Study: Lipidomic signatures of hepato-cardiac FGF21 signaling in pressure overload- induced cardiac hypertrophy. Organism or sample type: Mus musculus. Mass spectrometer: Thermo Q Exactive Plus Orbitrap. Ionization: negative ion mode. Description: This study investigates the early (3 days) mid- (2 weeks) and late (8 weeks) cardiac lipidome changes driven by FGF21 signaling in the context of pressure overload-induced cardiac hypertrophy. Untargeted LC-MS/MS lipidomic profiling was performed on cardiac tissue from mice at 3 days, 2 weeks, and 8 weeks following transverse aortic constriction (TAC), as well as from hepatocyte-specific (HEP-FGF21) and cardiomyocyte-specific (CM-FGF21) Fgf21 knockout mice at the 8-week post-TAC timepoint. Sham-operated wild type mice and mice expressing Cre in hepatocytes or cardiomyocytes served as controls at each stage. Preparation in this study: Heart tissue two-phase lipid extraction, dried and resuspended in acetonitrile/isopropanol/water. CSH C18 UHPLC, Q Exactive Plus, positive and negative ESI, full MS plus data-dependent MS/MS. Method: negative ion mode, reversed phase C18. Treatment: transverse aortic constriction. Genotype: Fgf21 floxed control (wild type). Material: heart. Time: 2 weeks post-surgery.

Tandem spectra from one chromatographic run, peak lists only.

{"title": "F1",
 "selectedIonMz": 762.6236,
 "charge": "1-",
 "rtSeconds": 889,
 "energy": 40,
 "data": [[68.9942, 100], [90.8996, 5], [112.9841, 79], [308.8916, 5], [318.7102, 6], [395.1241, 5]]}

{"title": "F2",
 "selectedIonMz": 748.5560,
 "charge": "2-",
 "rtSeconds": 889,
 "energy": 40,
 "data": [[115.9192, 100], [116.9273, 9], [253.7153, 5], [370.6921, 4], [423.3272, 27], [424.3301, 30], [492.3140, 14], [700.5411, 13], [730.5509, 11], [748.5595, 35]]}

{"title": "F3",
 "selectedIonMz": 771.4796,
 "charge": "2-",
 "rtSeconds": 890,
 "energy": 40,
 "data": [[152.9947, 30], [196.8948, 3], [279.2325, 100], [280.2367, 7], [283.2425, 11], [327.2332, 32], [328.2355, 4], [415.2268, 21], [416.2295, 4], [463.2245, 10], [616.3658, 3], [799.5010, 3], [1215.7271, 7]]}

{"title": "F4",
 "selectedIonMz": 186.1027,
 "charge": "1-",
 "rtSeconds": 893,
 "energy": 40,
 "data": [[70.0582, 3], [73.8850, 2], [115.9199, 3], [116.9940, 8], [125.0966, 3], [137.9478, 2], [145.0751, 4], [158.8914, 6], [158.9866, 3], [170.0712, 18], [182.2200, 3], [186.1027, 100]]}

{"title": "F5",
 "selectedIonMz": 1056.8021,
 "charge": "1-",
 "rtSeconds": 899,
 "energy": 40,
 "data": [[78.9575, 35], [124.9030, 6], [283.2685, 34], [327.2334, 40], [340.1611, 6], [458.6711, 8], [470.6583, 7], [772.5209, 11], [899.8815, 7], [1056.8057, 100]]}

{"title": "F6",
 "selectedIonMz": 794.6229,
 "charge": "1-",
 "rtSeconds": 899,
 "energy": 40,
 "data": [[137.0231, 9], [167.0329, 8], [191.0700, 14], [204.0424, 23], [218.0586, 9], [219.0658, 68], [233.0826, 20], [234.0881, 9], [402.0890, 8], [429.4193, 8], [764.5762, 9], [772.5592, 9], [779.5998, 72], [794.6244, 100]]}

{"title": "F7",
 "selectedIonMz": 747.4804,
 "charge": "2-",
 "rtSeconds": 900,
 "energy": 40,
 "data": [[152.9947, 20], [279.2325, 100], [280.2358, 8], [283.2418, 3], [327.2334, 12], [415.2265, 19], [463.2251, 3], [1215.7301, 4]]}

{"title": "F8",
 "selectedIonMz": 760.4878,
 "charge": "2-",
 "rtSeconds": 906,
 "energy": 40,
 "data": [[152.9947, 26], [279.2324, 100], [280.2361, 20], [283.2423, 6], [305.2481, 43], [306.2520, 9], [327.2330, 17], [415.2262, 22], [416.2300, 5], [441.2413, 6], [463.2282, 4], [605.8716, 3]]}

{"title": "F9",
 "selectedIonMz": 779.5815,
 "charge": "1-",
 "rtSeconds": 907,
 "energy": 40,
 "data": [[75.8768, 7], [165.0006, 13], [212.0141, 9], [242.2064, 7], [381.1897, 9], [381.2437, 9], [423.9578, 9], [779.5840, 100]]}

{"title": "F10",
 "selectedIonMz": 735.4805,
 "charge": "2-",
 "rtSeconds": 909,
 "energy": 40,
 "data": [[152.9946, 19], [279.2325, 100], [280.2364, 17], [303.2326, 22], [304.2371, 4], [415.2264, 19], [416.2323, 5], [439.2291, 3], [1191.7333, 3]]}

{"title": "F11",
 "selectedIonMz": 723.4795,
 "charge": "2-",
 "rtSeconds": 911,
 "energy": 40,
 "data": [[152.9947, 13], [279.2326, 100], [280.2360, 8], [415.2266, 16], [1167.7231, 5]]}

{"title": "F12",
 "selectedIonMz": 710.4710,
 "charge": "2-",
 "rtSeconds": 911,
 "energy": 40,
 "data": [[152.9945, 13], [253.2172, 35], [279.2326, 100], [280.2358, 6], [389.2104, 7], [415.2265, 19], [1141.7178, 6]]}

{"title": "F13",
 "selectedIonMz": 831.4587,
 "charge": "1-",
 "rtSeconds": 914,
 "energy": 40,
 "data": [[78.9575, 97], [96.9677, 8], [152.9947, 42], [178.1797, 6], [214.9525, 7], [279.2330, 100], [349.7437, 5], [415.2247, 31], [429.4677, 6], [433.2411, 6], [445.1187, 5], [695.4720, 17], [755.9054, 5], [831.4615, 88]]}

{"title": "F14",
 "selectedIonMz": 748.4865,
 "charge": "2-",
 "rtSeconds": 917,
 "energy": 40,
 "data": [[152.9947, 28], [279.2325, 100], [280.2357, 13], [281.2483, 38], [282.2518, 4], [283.2431, 5], [327.2331, 14], [329.2496, 5], [415.2253, 22], [417.2398, 3], [463.2256, 3], [1217.7333, 4]]}

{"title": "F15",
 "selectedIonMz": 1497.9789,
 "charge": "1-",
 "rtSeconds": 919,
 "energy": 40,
 "data": [[152.9947, 49], [279.2323, 87], [281.2484, 24], [415.2265, 31], [417.2422, 6], [433.2362, 9], [463.2251, 4], [695.4672, 8], [697.4831, 36], [743.4679, 33], [745.4832, 7], [833.4762, 4], [879.4596, 4], [1497.9818, 100]]}

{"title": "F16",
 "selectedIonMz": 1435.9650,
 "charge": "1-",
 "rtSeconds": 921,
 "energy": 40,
 "data": [[152.9947, 42], [267.2327, 25], [279.2324, 88], [403.2247, 5], [415.2265, 27], [433.2339, 6], [683.4670, 35], [695.4675, 35], [739.4985, 3], [751.4990, 4], [819.4586, 6], [831.4655, 4], [1435.9651, 100]]}

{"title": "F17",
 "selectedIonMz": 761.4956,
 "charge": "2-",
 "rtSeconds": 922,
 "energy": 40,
 "data": [[152.9945, 29], [279.2325, 100], [280.2366, 21], [283.2439, 8], [305.2477, 4], [307.2638, 60], [308.2678, 17], [327.2333, 22], [328.2365, 7], [415.2260, 30], [416.2306, 8], [616.8675, 4], [926.2977, 4], [1465.0010, 4]]}

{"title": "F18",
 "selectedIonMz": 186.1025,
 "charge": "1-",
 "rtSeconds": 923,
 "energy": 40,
 "data": [[116.9942, 7], [130.1707, 4], [131.0278, 4], [138.0099, 4], [170.0720, 19], [186.1027, 100]]}

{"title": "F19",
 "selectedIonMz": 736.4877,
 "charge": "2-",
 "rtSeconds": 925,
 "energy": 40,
 "data": [[152.9950, 17], [211.5106, 3], [279.2324, 100], [280.2356, 9], [281.2475, 10], [303.2332, 7], [305.2483, 26], [415.2270, 22], [441.2422, 5], [712.6417, 3], [943.6584, 4], [1206.9713, 3]]}

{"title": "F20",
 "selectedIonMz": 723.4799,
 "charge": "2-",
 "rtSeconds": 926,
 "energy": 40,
 "data": [[152.9947, 19], [279.2324, 100], [280.2363, 8], [283.2637, 12], [415.2267, 18], [419.2581, 6], [723.4886, 9], [1167.7289, 5]]}

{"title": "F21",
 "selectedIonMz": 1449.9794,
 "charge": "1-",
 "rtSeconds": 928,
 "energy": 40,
 "data": [[152.9946, 39], [279.2324, 89], [281.2483, 17], [415.2264, 26], [417.2419, 3], [433.2363, 7], [695.4675, 35], [697.4829, 34], [751.4940, 3], [753.5090, 3], [831.4602, 4], [833.4756, 4], [1449.9817, 100]]}

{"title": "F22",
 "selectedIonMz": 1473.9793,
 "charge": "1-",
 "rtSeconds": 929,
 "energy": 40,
 "data": [[152.9947, 40], [279.2325, 73], [280.2365, 3], [281.2482, 12], [303.2329, 3], [305.2481, 6], [415.2263, 21], [417.2389, 3], [433.2375, 6], [695.4672, 17], [697.4828, 14], [719.4675, 13], [721.4833, 17], [1473.9799, 100]]}

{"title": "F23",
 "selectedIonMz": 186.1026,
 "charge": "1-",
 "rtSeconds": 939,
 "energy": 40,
 "data": [[70.0610, 3], [120.0364, 3], [142.8968, 4], [145.0756, 8], [170.0712, 22], [186.1026, 100]]}

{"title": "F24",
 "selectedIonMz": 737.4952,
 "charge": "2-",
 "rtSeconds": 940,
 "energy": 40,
 "data": [[152.9950, 20], [279.2319, 100], [280.2364, 6], [281.2470, 19], [305.2486, 17], [307.2652, 30], [344.5540, 4], [415.2235, 20], [416.2313, 5], [443.2549, 5], [529.4479, 5], [910.7913, 6], [1142.6921, 6], [1152.9855, 5]]}

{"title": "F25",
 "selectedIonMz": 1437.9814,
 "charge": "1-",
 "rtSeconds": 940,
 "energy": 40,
 "data": [[152.9946, 45], [267.2331, 26], [269.2484, 5], [279.2324, 70], [281.2486, 21], [403.2272, 6], [415.2260, 17], [433.2367, 4], [683.4670, 17], [685.4825, 13], [695.4676, 14], [697.4821, 20], [1255.4355, 3], [1437.9823, 100]]}

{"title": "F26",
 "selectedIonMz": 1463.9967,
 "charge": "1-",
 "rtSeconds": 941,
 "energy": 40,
 "data": [[152.9946, 36], [279.2326, 77], [281.2479, 3], [295.2635, 16], [415.2265, 22], [433.2373, 5], [695.4672, 28], [697.4854, 3], [709.4855, 3], [711.4987, 28], [723.5018, 3], [767.5203, 3], [831.4607, 3], [1463.9972, 100]]}

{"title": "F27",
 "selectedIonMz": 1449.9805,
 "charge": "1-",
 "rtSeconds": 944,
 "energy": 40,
 "data": [[152.9947, 41], [279.2325, 82], [280.2358, 4], [281.2482, 17], [415.2264, 22], [417.2422, 3], [433.2360, 6], [695.4675, 32], [696.4708, 4], [697.4826, 32], [753.5098, 3], [831.4594, 3], [833.4768, 3], [1449.9808, 100]]}

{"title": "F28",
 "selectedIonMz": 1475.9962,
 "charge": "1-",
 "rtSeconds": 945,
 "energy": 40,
 "data": [[152.9947, 40], [279.2326, 69], [280.2350, 3], [281.2483, 15], [305.2490, 5], [307.2642, 9], [415.2263, 20], [417.2423, 3], [433.2368, 5], [695.4673, 19], [697.4835, 13], [721.4836, 10], [723.4981, 19], [1475.9955, 100]]}

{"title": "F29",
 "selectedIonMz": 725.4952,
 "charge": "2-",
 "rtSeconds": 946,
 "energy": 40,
 "data": [[152.9948, 20], [279.2327, 80], [280.2363, 9], [281.2485, 100], [282.2531, 12], [415.2269, 23], [416.2257, 3], [417.2419, 10], [725.5003, 3], [753.5103, 3], [1169.7411, 3]]}

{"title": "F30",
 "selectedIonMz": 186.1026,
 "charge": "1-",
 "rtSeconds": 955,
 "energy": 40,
 "data": [[63.0343, 3], [69.0928, 3], [125.0958, 4], [142.8972, 5], [145.0759, 6], [158.8922, 6], [167.0575, 3], [170.0714, 20], [186.1027, 100]]}

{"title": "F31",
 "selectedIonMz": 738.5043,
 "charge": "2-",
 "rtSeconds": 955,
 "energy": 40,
 "data": [[152.9947, 23], [279.2326, 100], [280.2356, 18], [281.2480, 29], [282.2520, 6], [305.2483, 3], [307.2638, 21], [308.2674, 4], [309.2799, 25], [310.2842, 7], [415.2267, 22], [416.2290, 6], [417.2427, 3]]}

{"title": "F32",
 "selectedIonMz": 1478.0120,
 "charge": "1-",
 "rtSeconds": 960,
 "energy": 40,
 "data": [[152.9947, 41], [279.2325, 69], [280.2356, 2], [281.2484, 12], [307.2640, 9], [309.2798, 9], [415.2261, 19], [433.2375, 5], [695.4672, 16], [697.4838, 15], [723.4996, 17], [725.5144, 16], [1478.0123, 100]]}

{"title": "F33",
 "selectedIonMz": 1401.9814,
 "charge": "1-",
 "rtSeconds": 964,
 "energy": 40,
 "data": [[96.9683, 4], [152.9947, 37], [255.2330, 74], [279.2327, 15], [281.2478, 15], [391.2273, 18], [409.2372, 5], [417.2432, 3], [671.4686, 29], [673.4835, 30], [727.4927, 2], [807.4545, 3], [809.4813, 3], [1401.9803, 100]]}

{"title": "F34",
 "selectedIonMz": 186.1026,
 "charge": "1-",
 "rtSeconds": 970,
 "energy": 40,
 "data": [[65.9593, 2], [70.0623, 3], [115.9197, 14], [116.9942, 4], [142.8969, 6], [145.0760, 3], [158.8919, 5], [166.9912, 3], [170.0713, 15], [184.0430, 7], [186.1027, 100]]}

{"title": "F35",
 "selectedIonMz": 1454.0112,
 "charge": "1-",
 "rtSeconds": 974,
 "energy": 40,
 "data": [[152.9946, 39], [255.2328, 11], [279.2328, 38], [280.2363, 5], [281.2480, 44], [282.2520, 3], [283.2637, 4], [415.2264, 8], [417.2411, 8], [697.4832, 23], [698.4899, 6], [699.4974, 22], [833.4831, 2], [1454.0096, 100]]}

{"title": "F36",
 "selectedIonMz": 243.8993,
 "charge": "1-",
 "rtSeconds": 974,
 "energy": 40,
 "data": [[61.9868, 100], [115.9193, 58], [158.9745, 10], [197.9057, 18], [217.9014, 4], [243.8998, 20]]}

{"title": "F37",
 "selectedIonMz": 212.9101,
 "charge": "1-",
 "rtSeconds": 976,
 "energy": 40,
 "data": [[68.9941, 4], [112.9842, 3], [118.9228, 100], [192.9910, 3], [212.9104, 24]]}

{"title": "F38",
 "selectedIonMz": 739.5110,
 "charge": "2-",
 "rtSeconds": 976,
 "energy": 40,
 "data": [[152.9947, 29], [279.2325, 100], [280.2356, 13], [281.2482, 52], [282.2523, 6], [283.2648, 4], [307.2642, 11], [309.2797, 37], [310.2839, 5], [311.2961, 9], [415.2262, 21], [416.2328, 4], [417.2408, 7], [1169.7433, 4]]}

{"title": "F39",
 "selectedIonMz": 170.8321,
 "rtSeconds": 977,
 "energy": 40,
 "data": [[54.9719, 2], [61.9868, 15], [87.0035, 2], [92.9944, 8], [104.9942, 6], [116.1494, 1], [120.9891, 4], [126.8800, 3], [127.0007, 2], [127.0750, 3], [128.9702, 1], [130.9937, 2], [142.9918, 8], [170.8322, 100]]}

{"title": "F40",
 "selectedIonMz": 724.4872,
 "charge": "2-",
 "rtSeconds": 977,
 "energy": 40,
 "data": [[152.9947, 25], [279.2325, 100], [280.2358, 20], [281.2482, 21], [283.2628, 3], [415.2263, 21], [416.2282, 4], [724.4947, 3], [1169.7301, 4]]}

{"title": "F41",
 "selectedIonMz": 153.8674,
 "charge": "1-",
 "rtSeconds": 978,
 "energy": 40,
 "data": [[61.9869, 3], [86.0858, 1], [153.8675, 100]]}

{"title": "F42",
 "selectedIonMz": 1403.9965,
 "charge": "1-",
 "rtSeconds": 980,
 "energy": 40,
 "data": [[96.9682, 4], [152.9947, 40], [255.2331, 80], [281.2482, 30], [391.2266, 17], [409.2380, 5], [417.2425, 5], [673.4827, 56], [729.5060, 5], [809.4761, 5], [1403.9971, 100]]}

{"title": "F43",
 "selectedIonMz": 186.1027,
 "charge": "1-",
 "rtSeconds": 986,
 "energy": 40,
 "data": [[61.9868, 13], [70.0600, 3], [99.9241, 6], [100.9446, 8], [115.9193, 100], [116.9194, 6], [116.9942, 4], [127.8880, 5], [142.8966, 5], [145.0759, 3], [158.8928, 6], [170.0714, 18], [184.0427, 5], [186.1028, 89]]}

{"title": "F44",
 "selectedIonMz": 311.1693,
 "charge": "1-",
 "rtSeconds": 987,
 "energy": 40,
 "data": [[69.0767, 1], [79.9557, 2], [183.0112, 44], [197.0267, 3], [202.9921, 2], [216.0099, 3], [230.0252, 1], [311.1686, 100]]}

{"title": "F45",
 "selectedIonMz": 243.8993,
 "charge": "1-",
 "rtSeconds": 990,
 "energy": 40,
 "data": [[61.9868, 100], [115.9193, 29], [158.9745, 5], [197.9058, 21], [243.8998, 24]]}

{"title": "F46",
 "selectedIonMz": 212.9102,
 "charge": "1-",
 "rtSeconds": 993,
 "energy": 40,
 "data": [[68.9942, 4], [112.9839, 4], [118.9228, 100], [192.9909, 4], [212.9103, 24]]}

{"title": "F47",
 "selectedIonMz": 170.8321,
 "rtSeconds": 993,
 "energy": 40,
 "data": [[61.9868, 27], [79.9555, 2], [82.9923, 2], [92.9943, 8], [102.9985, 2], [104.9942, 10], [120.9894, 4], [123.9786, 2], [124.8931, 4], [127.0748, 2], [130.9938, 2], [142.9915, 8], [155.8462, 2], [170.8323, 100]]}

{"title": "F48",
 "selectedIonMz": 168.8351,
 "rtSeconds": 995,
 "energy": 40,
 "data": [[67.0915, 1], [70.9923, 2], [92.9940, 2], [97.0646, 1], [104.9023, 1], [108.0044, 1], [120.9893, 2], [125.0961, 4], [128.8701, 2], [128.9945, 3], [134.8640, 2], [140.9959, 1], [148.9836, 1], [168.8352, 100]]}

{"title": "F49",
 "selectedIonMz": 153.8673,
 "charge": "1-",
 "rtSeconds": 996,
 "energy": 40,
 "data": [[61.9868, 33], [103.9750, 6], [133.9485, 2], [153.8675, 100]]}

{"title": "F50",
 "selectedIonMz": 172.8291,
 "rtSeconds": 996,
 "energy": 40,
 "data": [[59.0122, 3], [61.9868, 20], [83.0486, 3], [87.0072, 5], [104.9941, 4], [111.0435, 4], [111.0801, 13], [128.8793, 3], [129.0545, 4], [129.0905, 3], [132.9893, 4], [152.9955, 4], [155.0335, 3], [172.8298, 100]]}

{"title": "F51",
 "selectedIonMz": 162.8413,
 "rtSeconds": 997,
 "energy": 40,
 "data": [[61.9867, 8], [68.9940, 3], [91.0174, 7], [92.9942, 29], [94.9931, 7], [114.9986, 3], [115.9195, 4], [116.9195, 100], [118.9230, 8], [118.9912, 20], [119.0124, 5], [119.0485, 5], [142.9912, 15], [162.8414, 81]]}

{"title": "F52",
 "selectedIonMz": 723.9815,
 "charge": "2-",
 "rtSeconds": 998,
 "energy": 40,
 "data": [[116.8831, 3], [152.9945, 27], [224.2300, 3], [279.2325, 100], [280.2362, 15], [281.2471, 7], [283.2642, 25], [303.2310, 6], [334.6028, 3], [349.6293, 4], [415.2264, 17], [419.2572, 7], [1064.0156, 5], [1090.3068, 5]]}

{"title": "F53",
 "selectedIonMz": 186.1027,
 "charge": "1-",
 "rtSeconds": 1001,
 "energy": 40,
 "data": [[61.9868, 12], [99.9241, 7], [100.9447, 11], [115.9193, 100], [116.9194, 5], [116.9273, 3], [127.8880, 4], [170.0711, 7], [186.1028, 30]]}

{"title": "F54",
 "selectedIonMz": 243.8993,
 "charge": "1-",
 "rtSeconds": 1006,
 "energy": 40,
 "data": [[61.9868, 100], [115.9193, 17], [197.9058, 20], [243.8998, 21]]}

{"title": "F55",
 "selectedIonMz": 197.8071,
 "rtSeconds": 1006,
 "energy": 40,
 "data": [[61.9868, 100], [103.9751, 5], [160.8411, 15], [162.8381, 42], [197.8072, 23]]}

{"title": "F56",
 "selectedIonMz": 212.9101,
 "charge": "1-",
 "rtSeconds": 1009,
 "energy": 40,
 "data": [[68.9940, 4], [112.9841, 3], [118.9229, 100], [192.9903, 4], [212.9104, 26]]}

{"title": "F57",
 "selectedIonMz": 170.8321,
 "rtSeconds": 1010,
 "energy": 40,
 "data": [[61.9868, 27], [92.9943, 8], [104.9943, 8], [120.9896, 3], [124.8929, 4], [125.8907, 2], [127.0754, 3], [142.9915, 7], [150.9998, 3], [153.0027, 2], [170.8323, 100]]}

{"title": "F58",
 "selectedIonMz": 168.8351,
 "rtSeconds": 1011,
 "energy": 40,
 "data": [[68.9498, 8], [92.9941, 4], [97.0640, 3], [115.9197, 4], [120.9894, 7], [122.0111, 3], [125.0595, 5], [125.0959, 7], [128.9946, 6], [134.8638, 3], [148.9834, 3], [155.9199, 2], [168.8353, 100]]}

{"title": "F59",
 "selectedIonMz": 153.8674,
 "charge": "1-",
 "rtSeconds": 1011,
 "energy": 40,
 "data": [[51.0256, 1], [61.9869, 4], [99.0151, 2], [117.0919, 1], [118.8987, 2], [153.8676, 100]]}

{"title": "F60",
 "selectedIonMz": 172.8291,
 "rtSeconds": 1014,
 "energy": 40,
 "data": [[61.9868, 22], [87.0070, 3], [104.9941, 3], [111.0436, 3], [111.0800, 8], [126.8893, 3], [127.8721, 4], [128.8797, 4], [129.0547, 3], [129.0907, 3], [132.9892, 2], [152.9959, 3], [155.0339, 2], [172.8298, 100]]}

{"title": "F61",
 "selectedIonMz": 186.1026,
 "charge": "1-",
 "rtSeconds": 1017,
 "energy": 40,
 "data": [[57.9741, 4], [61.9868, 14], [99.9242, 6], [100.9447, 9], [111.8933, 4], [115.9193, 100], [116.9194, 5], [127.8879, 10], [170.0718, 5], [186.1027, 26]]}

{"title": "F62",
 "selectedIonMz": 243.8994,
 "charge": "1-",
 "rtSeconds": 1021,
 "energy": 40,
 "data": [[61.9868, 100], [115.9193, 14], [197.9058, 21], [243.8998, 25]]}

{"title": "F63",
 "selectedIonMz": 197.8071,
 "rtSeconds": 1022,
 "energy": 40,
 "data": [[61.9868, 100], [103.9748, 3], [160.8412, 23], [162.8382, 62], [197.8074, 41]]}

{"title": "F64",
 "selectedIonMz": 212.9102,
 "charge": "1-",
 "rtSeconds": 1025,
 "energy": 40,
 "data": [[68.9943, 4], [112.9840, 4], [118.9228, 100], [192.9906, 4], [212.9103, 24]]}

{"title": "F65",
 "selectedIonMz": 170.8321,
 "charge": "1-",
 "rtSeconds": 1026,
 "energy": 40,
 "data": [[61.9869, 29], [92.9942, 9], [104.9945, 10], [120.9893, 4], [124.8928, 2], [125.8907, 3], [127.0745, 2], [130.9937, 2], [139.9502, 2], [142.9915, 6], [170.8323, 100]]}

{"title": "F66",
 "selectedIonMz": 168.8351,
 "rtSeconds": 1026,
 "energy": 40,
 "data": [[68.9496, 6], [68.9532, 5], [77.9447, 3], [92.9942, 5], [115.9196, 5], [120.9892, 5], [125.0597, 3], [125.0962, 8], [128.9942, 4], [168.8352, 100]]}

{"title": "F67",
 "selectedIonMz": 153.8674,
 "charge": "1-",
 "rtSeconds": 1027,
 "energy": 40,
 "data": [[53.7998, 1], [61.9868, 5], [94.6038, 1], [153.8676, 100]]}

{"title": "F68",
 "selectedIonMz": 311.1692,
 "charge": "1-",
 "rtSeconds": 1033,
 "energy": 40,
 "data": [[79.9555, 1], [183.0113, 45], [197.0271, 3], [202.9918, 2], [216.0104, 3], [250.9945, 2], [267.1383, 1], [290.9858, 1], [311.1687, 100]]}

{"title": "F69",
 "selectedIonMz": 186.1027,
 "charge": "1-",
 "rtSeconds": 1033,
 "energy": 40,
 "data": [[61.9867, 13], [99.9244, 6], [100.9446, 10], [115.9193, 100], [116.9193, 5], [127.8881, 5], [170.0716, 5], [186.1027, 30]]}

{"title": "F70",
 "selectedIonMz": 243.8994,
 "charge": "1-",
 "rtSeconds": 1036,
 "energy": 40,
 "data": [[61.9868, 100], [115.9193, 17], [197.9058, 22], [243.8998, 28]]}

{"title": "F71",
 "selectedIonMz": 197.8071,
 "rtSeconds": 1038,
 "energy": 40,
 "data": [[61.9868, 100], [103.9751, 5], [160.8412, 35], [162.8382, 88], [197.8074, 42]]}

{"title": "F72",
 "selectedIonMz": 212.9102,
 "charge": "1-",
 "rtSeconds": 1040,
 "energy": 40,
 "data": [[68.9942, 5], [112.9842, 5], [118.9228, 100], [192.9892, 5], [212.9104, 27]]}

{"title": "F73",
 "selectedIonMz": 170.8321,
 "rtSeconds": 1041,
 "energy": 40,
 "data": [[61.9868, 21], [65.0660, 3], [66.9889, 2], [92.9942, 11], [102.9983, 4], [104.9942, 16], [120.9895, 4], [124.8931, 3], [125.8916, 3], [127.0753, 4], [142.9914, 9], [150.9994, 4], [170.8323, 100]]}

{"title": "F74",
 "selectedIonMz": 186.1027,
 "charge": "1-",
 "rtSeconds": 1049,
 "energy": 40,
 "data": [[61.9867, 12], [99.9241, 7], [100.9446, 7], [115.9194, 100], [116.9945, 5], [127.8882, 5], [145.0759, 5], [158.8922, 7], [166.9922, 4], [170.0712, 14], [184.0423, 6], [186.1027, 76]]}

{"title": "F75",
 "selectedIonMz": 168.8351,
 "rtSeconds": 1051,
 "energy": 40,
 "data": [[92.9944, 6], [125.0599, 3], [125.0960, 8], [128.9945, 8], [134.8639, 5], [148.9840, 6], [149.0012, 3], [168.8353, 100]]}

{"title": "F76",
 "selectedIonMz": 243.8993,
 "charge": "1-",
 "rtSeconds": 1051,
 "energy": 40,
 "data": [[61.9868, 100], [115.9193, 13], [197.9057, 21], [243.8997, 23]]}

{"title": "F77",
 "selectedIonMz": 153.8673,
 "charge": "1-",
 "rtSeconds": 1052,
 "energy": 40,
 "data": [[61.9867, 5], [149.8921, 1], [153.8676, 100]]}

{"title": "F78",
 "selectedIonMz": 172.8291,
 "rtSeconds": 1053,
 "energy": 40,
 "data": [[59.0122, 5], [61.9868, 22], [83.0486, 3], [87.0072, 5], [104.9945, 7], [111.0437, 5], [111.0798, 12], [126.8891, 3], [127.8722, 3], [129.0544, 4], [129.0907, 5], [132.9893, 6], [152.9955, 5], [172.8298, 100]]}

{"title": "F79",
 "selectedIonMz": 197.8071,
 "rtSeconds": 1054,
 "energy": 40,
 "data": [[61.9868, 63], [160.8411, 36], [162.8381, 100], [197.8073, 52]]}

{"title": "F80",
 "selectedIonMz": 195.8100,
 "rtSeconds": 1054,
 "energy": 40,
 "data": [[61.9868, 32], [160.8411, 100], [195.8103, 37]]}

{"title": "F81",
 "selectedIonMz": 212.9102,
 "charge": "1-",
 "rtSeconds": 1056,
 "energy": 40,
 "data": [[68.9940, 4], [112.9843, 5], [118.9229, 100], [192.9899, 5], [212.9104, 24]]}

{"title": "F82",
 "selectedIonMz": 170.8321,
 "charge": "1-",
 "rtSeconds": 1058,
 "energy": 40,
 "data": [[61.9868, 24], [82.9922, 4], [92.9942, 10], [102.9984, 4], [104.9941, 19], [119.0046, 3], [127.0749, 4], [142.9918, 15], [151.0003, 5], [170.8322, 100]]}

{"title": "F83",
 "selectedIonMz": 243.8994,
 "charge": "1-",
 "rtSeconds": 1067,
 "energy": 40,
 "data": [[61.9868, 100], [115.9193, 10], [197.9057, 21], [243.8998, 25]]}

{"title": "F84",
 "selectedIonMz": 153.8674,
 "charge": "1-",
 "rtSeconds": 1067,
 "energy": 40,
 "data": [[61.9867, 2], [118.8977, 2], [153.8676, 100]]}

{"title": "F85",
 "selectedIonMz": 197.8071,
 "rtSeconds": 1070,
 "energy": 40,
 "data": [[61.9868, 28], [160.8411, 36], [162.8381, 100], [197.8073, 50]]}

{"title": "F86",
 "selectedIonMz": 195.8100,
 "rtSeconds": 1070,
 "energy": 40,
 "data": [[61.9868, 14], [160.8411, 100], [195.8103, 42]]}

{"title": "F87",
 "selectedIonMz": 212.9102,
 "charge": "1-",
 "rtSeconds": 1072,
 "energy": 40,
 "data": [[68.9942, 4], [112.9842, 5], [118.9229, 100], [192.9903, 6], [212.9105, 23]]}

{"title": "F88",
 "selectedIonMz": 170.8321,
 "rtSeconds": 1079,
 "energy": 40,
 "data": [[61.9868, 20], [87.0881, 3], [92.9942, 13], [104.9945, 18], [127.0757, 3], [142.9912, 9], [150.9996, 4], [170.8323, 100]]}

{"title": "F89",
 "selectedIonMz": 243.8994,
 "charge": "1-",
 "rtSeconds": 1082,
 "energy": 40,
 "data": [[61.9868, 100], [115.9193, 12], [197.9058, 20], [243.8998, 24]]}

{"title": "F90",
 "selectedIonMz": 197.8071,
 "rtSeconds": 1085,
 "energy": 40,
 "data": [[61.9868, 12], [160.8411, 35], [162.8381, 100], [197.8073, 54]]}

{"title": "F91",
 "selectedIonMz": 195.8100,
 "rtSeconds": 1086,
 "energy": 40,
 "data": [[61.9868, 7], [160.8411, 100], [195.8103, 43]]}
